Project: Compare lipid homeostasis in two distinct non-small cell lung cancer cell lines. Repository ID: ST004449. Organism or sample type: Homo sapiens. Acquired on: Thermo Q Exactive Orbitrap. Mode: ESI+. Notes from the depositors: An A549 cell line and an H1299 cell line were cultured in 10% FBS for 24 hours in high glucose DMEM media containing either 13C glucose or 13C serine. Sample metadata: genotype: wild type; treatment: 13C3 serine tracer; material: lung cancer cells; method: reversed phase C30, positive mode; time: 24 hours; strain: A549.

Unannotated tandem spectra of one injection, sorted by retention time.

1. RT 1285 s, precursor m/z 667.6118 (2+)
100.1119	592
101.1153	189
105.0697	859
382.3857	395
383.3938	352
384.3263	439
384.4014	388
385.4047	288
386.3409	999
649.6485	540

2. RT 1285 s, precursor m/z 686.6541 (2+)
105.0697	876
106.0731	148
131.0853	153
384.3253	356
385.3286	526
386.3409	912
387.3444	999
402.3556	173
403.3675	140
404.3714	148

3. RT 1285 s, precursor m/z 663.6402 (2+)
100.1119	601
102.0907	59
117.1389	115
364.3540	221
381.3832	959
383.1387	228
439.2026	567
495.2652	999
551.3293	342
645.6263	385

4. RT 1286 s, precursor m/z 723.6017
59.0493	27
59.0603	36
79.0118	26
91.9987	32
121.0890	28
355.9066	30
484.4965	27
495.2663	36
582.0936	27
723.5987	999

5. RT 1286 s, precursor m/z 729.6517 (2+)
105.0697	639
117.0700	214
131.0855	266
145.1009	169
384.3255	999
385.3292	337
386.3410	504
401.3523	458
412.3565	602
429.3835	292

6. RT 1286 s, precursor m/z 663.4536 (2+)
100.1120	407
117.1383	77
364.3559	139
381.3836	773
383.1390	230
439.2027	558
495.2649	999
551.3264	391
607.3897	114
645.6263	233

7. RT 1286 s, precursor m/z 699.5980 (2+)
57.0700	345
71.0855	359
73.0284	179
85.1010	265
105.0004	999
105.0696	323
382.3105	154
384.3261	471
400.3563	140
401.3518	137

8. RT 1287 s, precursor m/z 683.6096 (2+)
100.1119	624
105.0697	307
131.0854	194
365.3600	214
381.3831	460
382.3863	941
383.3892	639
384.3251	991
401.3521	316
647.6343	999

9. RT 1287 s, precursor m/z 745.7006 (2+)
105.0003	282
105.0697	556
117.0696	187
131.0853	196
384.3257	999
385.3288	352
386.3411	557
387.3444	599
401.3533	653
402.3549	246

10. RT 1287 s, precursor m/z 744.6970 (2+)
57.0700	126
60.0809	149
71.0855	112
105.0003	316
105.0697	501
122.0962	112
384.3253	744
386.3407	999
401.3513	401
403.3673	233

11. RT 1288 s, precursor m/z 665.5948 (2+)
83.0853	62
100.1119	999
117.1384	225
364.3560	247
366.3721	244
381.3830	966
383.3987	968
384.3237	40
647.6432	634

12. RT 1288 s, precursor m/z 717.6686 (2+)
105.0696	999
117.0698	199
131.0850	220
372.3246	208
384.3251	819
385.3286	304
386.3410	403
387.3431	482
401.3522	398
417.3464	291
